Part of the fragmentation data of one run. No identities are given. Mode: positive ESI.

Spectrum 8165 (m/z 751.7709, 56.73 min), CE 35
strong (>30%): 587.093 691.106 733.217
medium (5-30%): 512.845 619.618 647.533 705.830 723.116 734.104 736.284

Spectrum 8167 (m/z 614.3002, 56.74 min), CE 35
strong (>30%): 595.659
medium (5-30%): 331.124 358.294 368.011 416.071 422.398 439.419 446.902 449.111 475.170 484.006 517.967 525.333 572.805 577.958 608.248
weak (<5%): 269.152 313.264 560.305 578.892 587.476 597.195

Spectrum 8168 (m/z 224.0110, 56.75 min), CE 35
strong (>30%): 182.946
medium (5-30%): 200.866 207.079 208.092
weak (<5%): 137.054 152.162 153.134 164.969 179.889 205.164 206.250 209.055 210.052

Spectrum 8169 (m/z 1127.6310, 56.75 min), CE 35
strong (>30%): 1011.870 1081.963 1093.217 1104.924 1109.569 1113.388
medium (5-30%): 1069.779

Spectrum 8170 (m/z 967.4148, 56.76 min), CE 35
strong (>30%): 930.829 949.050 950.063
medium (5-30%): 714.725 827.844 895.005 939.819

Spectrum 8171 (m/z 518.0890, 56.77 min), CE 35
strong (>30%): 428.321 476.885 490.558 499.333 500.328 508.609
medium (5-30%): 223.077 255.152 286.108 314.956 323.280 344.398 448.026 462.186 471.970 473.967 481.249 481.930 488.867 497.523 501.238 503.567

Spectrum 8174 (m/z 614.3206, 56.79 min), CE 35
strong (>30%): 566.897 595.649 608.984
medium (5-30%): 220.914 416.439 510.353 518.009 526.465 541.040 551.242 552.458 560.608 562.901 567.775 568.717 573.077 574.158 576.715 577.807 585.664 596.567 606.375

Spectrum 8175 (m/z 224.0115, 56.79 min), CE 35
strong (>30%): 182.884
medium (5-30%): 153.072 200.873 205.147 207.123 208.062
weak (<5%): 120.964 151.972 164.987 178.140 179.050 196.209 206.237 209.091 209.941

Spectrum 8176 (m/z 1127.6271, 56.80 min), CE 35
strong (>30%): 1069.927

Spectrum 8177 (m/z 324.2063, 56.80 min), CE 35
strong (>30%): 268.167 269.159
medium (5-30%): 307.142
weak (<5%): 212.032 213.139 245.273 247.227 283.975 309.088

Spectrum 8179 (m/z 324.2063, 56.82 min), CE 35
strong (>30%): 268.182
weak (<5%): 212.130

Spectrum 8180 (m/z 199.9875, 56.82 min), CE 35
strong (>30%): 158.856
weak (<5%): 122.060 182.060

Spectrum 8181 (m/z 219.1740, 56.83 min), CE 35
strong (>30%): 203.114
weak (<5%): 133.119 161.072 175.062 201.105

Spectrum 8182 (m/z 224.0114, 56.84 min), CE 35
strong (>30%): 182.939
medium (5-30%): 200.970 207.092 208.028
weak (<5%): 95.010 111.098 121.088 135.056 147.131 152.010 153.052 153.987 165.111 180.055 205.109 206.033 208.986 211.814

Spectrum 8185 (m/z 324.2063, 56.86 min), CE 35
strong (>30%): 268.160
weak (<5%): 212.173

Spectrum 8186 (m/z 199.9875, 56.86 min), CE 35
strong (>30%): 158.918
weak (<5%): 68.988 83.064 97.111 98.079 108.009 181.202 181.960

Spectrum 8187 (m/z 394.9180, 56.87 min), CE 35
strong (>30%): 376.457 377.329
medium (5-30%): 268.295 306.976 333.666 336.239 349.303 354.091
weak (<5%): 171.017 190.060 206.994 234.913 279.250 292.016 295.290 298.974 322.082 335.304 351.282 352.290 358.806 378.374

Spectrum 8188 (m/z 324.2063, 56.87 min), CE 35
strong (>30%): 268.156 269.194
medium (5-30%): 307.098
weak (<5%): 212.143 213.184 225.207 247.150 283.830

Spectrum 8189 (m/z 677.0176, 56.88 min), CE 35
strong (>30%): 550.162 588.557 611.911 636.159 654.312 658.847 660.024
medium (5-30%): 273.177 356.253 465.114 531.253 542.534 586.519 617.069 633.075 633.682 640.663 641.689 645.828 649.405 661.021 666.466

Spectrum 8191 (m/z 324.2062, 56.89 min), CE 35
strong (>30%): 268.179
weak (<5%): 212.166

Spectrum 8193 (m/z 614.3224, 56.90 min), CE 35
strong (>30%): 252.085 296.999 366.422 558.883 567.904 596.246
medium (5-30%): 340.213 352.136 364.363 483.146 504.327 509.463 518.133 546.766 549.096 571.471 573.207 578.450 586.743 587.893 605.539 611.573

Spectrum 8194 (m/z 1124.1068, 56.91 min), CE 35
strong (>30%): 878.099 879.233 991.294 1069.960 1080.318 1105.235 1116.165
medium (5-30%): 1028.908 1058.888 1086.008

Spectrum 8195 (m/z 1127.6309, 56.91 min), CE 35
strong (>30%): 762.165 1070.252 1073.880 1096.482 1110.072
medium (5-30%): 1100.356

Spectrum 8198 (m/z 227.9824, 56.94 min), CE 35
strong (>30%): 186.870
medium (5-30%): 210.018
weak (<5%): 95.038 101.973 116.139 117.129 163.112 170.075 181.203 183.214 193.044 204.945 209.115

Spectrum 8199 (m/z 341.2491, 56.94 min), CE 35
strong (>30%): 323.283
weak (<5%): 105.052 106.874 109.130 135.007 147.000 149.077 157.043 177.146 193.238 196.090 200.066 203.147 205.242 218.946 241.250 263.245 267.283 284.787 300.256 312.358 325.073

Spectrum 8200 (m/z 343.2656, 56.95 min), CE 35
strong (>30%): 325.229
weak (<5%): 122.990 211.041 231.188 301.884 307.328 326.162 331.237 335.100

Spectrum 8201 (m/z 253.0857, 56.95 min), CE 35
strong (>30%): 150.953 175.108 195.135 212.098 235.224
medium (5-30%): 93.084 98.966 123.015 129.081 147.159 152.056 168.972 177.001 178.999 185.123 193.053 197.073 207.205 211.149 217.066 232.238 237.880

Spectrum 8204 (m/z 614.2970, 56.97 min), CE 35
strong (>30%): 568.263 572.953 595.428 596.305 597.148 605.475
medium (5-30%): 288.097 297.248 336.235 343.951 442.280 482.957 507.846 508.469 516.296 536.437 550.079 555.395 572.130 578.234 586.898 606.486

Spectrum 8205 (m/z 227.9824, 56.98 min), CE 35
strong (>30%): 186.959
weak (<5%): 136.992 171.202 183.106 209.240 210.262

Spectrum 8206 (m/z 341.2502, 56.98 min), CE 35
strong (>30%): 323.222
weak (<5%): 121.053 131.145 134.933 148.949 157.016 159.185 163.144 175.077 203.075 223.078 241.035 245.007 247.291 251.170 295.247 297.105 300.230 305.050 309.224 312.794 324.656

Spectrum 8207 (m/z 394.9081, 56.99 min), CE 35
strong (>30%): 376.344 377.293
medium (5-30%): 334.063 350.019 365.353
weak (<5%): 151.191 159.098 194.116 209.266 210.270 237.128 248.308 249.137 265.099 275.710 282.315 289.123 315.029 336.196 351.989 354.153 383.118

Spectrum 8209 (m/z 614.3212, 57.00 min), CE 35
strong (>30%): 506.747 567.965 573.062 588.991 595.484 596.510 599.200 600.178
medium (5-30%): 261.184 276.203 331.160 360.060 453.158 454.395 469.355 479.348 540.472 590.206 591.234 597.380 605.278 607.531

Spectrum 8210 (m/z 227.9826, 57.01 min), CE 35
strong (>30%): 186.921
weak (<5%): 121.941 125.167 139.951 175.202 192.225 210.168

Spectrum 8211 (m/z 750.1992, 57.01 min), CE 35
strong (>30%): 692.783 705.697 727.229 732.000
medium (5-30%): 292.314 508.479 562.228 587.868 660.591 687.246 708.002 709.099 713.591 731.240 748.500

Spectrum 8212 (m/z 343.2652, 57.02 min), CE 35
strong (>30%): 325.169
weak (<5%): 143.028 183.237 225.131 301.972 302.862 307.315

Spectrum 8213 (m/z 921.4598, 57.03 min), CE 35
strong (>30%): 434.083 540.817 790.209 816.096 872.631 879.446 902.982
medium (5-30%): 658.421 772.428 859.180 874.197 894.774 904.309

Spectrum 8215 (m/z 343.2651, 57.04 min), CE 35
strong (>30%): 314.388 324.824
medium (5-30%): 297.196 302.207 307.228
weak (<5%): 109.055 119.137 169.030 188.140 202.095 203.145 209.128 213.242 225.200 243.107 254.875 269.113 281.204 283.275 287.240 316.735 319.904

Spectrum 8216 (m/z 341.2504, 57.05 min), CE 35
strong (>30%): 323.228
medium (5-30%): 135.129 247.275
weak (<5%): 121.140 123.143 146.991 149.012 154.993 160.973 164.994 189.039 209.062 227.215 235.166 259.160 278.738 294.987 297.102 300.036 305.242 325.176 332.190

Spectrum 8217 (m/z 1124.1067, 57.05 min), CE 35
strong (>30%): 991.491 1077.697 1105.712
medium (5-30%): 896.655 912.027 975.701 1008.065

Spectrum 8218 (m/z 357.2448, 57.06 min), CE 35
strong (>30%): 339.375
medium (5-30%): 315.950 321.207
weak (<5%): 114.999 149.045 188.036 202.122 213.199 263.216 269.191 273.747 297.365 311.265 314.156 328.323 333.934 340.301

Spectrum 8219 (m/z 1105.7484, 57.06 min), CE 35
strong (>30%): 1060.406

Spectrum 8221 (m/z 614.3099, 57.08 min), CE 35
strong (>30%): 551.243 564.139 572.759 591.480 592.868 596.209
medium (5-30%): 264.998 278.231 295.301 315.394 331.338 408.338 425.340 428.167 443.354 472.322 537.094 553.826 558.457 571.173 574.721 605.154

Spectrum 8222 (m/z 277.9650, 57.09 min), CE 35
strong (>30%): 235.233 236.869
medium (5-30%): 228.069 230.984 250.084 259.232 260.172 268.959
weak (<5%): 121.133 133.105 136.935 147.095 149.142 159.202 189.007 193.126 205.200 231.981 249.020 255.081 261.020 268.222

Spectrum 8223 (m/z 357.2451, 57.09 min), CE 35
strong (>30%): 339.370
medium (5-30%): 315.912 321.296
weak (<5%): 135.164 149.081 163.057 199.031 244.987 249.997 255.151 256.211 259.890 263.295 268.896 297.224 299.356 301.351 303.278 311.160 319.279 325.303 329.017

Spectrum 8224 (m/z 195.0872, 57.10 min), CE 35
strong (>30%): 137.998
medium (5-30%): 89.061 133.109 150.984 153.120 153.929 177.049
weak (<5%): 90.936 106.893 108.985 110.127 134.879 139.139 149.002 151.943 159.043 163.151 165.138 167.031 174.124 179.980 181.047

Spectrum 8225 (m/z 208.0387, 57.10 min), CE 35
strong (>30%): 166.886
medium (5-30%): 146.000 151.068 152.068 184.867
weak (<5%): 95.125 119.944 131.049 133.129 133.964 138.133 144.971 149.076 188.967 190.124 191.206 192.145

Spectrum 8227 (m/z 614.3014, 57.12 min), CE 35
strong (>30%): 595.739
medium (5-30%): 345.178 415.185 460.748 461.657 518.321 528.482 532.121 567.769 570.868 578.057 586.512 587.253 590.304 596.706 599.113 604.482 605.186
weak (<5%): 487.194 543.160 573.290 581.848

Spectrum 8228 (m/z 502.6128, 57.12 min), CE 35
strong (>30%): 484.261 485.334 490.295 493.651
medium (5-30%): 178.923 208.868 245.057 247.095 257.213 280.883 307.724 380.276 406.036 428.332 441.511 443.443 455.755 456.369 460.694 461.831 471.416 474.841

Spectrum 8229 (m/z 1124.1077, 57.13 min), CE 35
strong (>30%): 667.096 879.095 879.917 881.027 892.163 969.952 992.235 1086.380
medium (5-30%): 891.083 1105.985

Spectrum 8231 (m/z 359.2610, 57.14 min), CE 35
strong (>30%): 341.257
medium (5-30%): 323.228
weak (<5%): 101.922 133.113 187.010 202.209 202.988 241.244 251.193 263.165 265.221 277.105 282.993 293.929 303.129 314.896 315.663 321.726 330.966 336.098 338.353 349.980

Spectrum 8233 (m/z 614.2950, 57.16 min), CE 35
strong (>30%): 509.666 567.897 596.144 596.989 604.377
medium (5-30%): 385.318 441.060 457.959 469.289 534.570 573.117
weak (<5%): 355.352 407.405 572.030 574.669 585.564 592.706

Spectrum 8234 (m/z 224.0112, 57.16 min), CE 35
strong (>30%): 182.870
medium (5-30%): 200.778 206.907 208.128
weak (<5%): 97.130 147.098 150.993 152.166 153.050 165.036 177.917 180.144 187.182 196.238 205.229 209.135 210.146

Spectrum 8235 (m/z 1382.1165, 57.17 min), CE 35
strong (>30%): 1068.231 1326.370 1340.405

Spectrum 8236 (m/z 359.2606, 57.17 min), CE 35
strong (>30%): 341.258
medium (5-30%): 298.913 316.942 317.892 323.269
weak (<5%): 151.079 163.002 165.057 189.040 205.193 229.129 247.271 251.290 265.186 271.052 286.244 295.230 312.684 315.276 327.285 342.243 349.981

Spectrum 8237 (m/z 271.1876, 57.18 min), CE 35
strong (>30%): 253.152
medium (5-30%): 147.126 229.195 230.111 235.105
weak (<5%): 95.015 111.090 129.089 131.117 143.164 161.067 169.139 175.172 177.179 187.168 193.150 197.006 214.132 225.073 239.108 248.093 250.045

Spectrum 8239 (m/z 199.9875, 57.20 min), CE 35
strong (>30%): 158.884
weak (<5%): 68.998 83.088 97.000 98.046 122.118 176.893 181.130 182.089

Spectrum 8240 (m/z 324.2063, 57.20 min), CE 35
strong (>30%): 268.166 269.174
medium (5-30%): 307.215
weak (<5%): 212.193 213.136 269.869 283.975 308.315 309.342

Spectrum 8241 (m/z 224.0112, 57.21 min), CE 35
strong (>30%): 182.948
medium (5-30%): 200.899 207.216 208.074
weak (<5%): 124.102 135.030 151.937 153.064 165.086 179.033 179.972 196.059 200.199 209.078 210.110

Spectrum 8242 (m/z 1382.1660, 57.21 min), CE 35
strong (>30%): 1345.901 1360.663

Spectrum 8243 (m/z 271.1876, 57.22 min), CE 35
strong (>30%): 253.229
medium (5-30%): 147.058 161.116 230.008 235.127
weak (<5%): 109.069 121.078 122.905 135.081 143.064 171.127 175.140 177.183 186.902 201.033 211.100 213.057 229.242 239.295 241.301 243.284 269.306

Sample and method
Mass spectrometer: LTQ-FT (Thermo Fisher Scientific)
Sample: a blank or control run
Title: LC-MS analysis of parsley
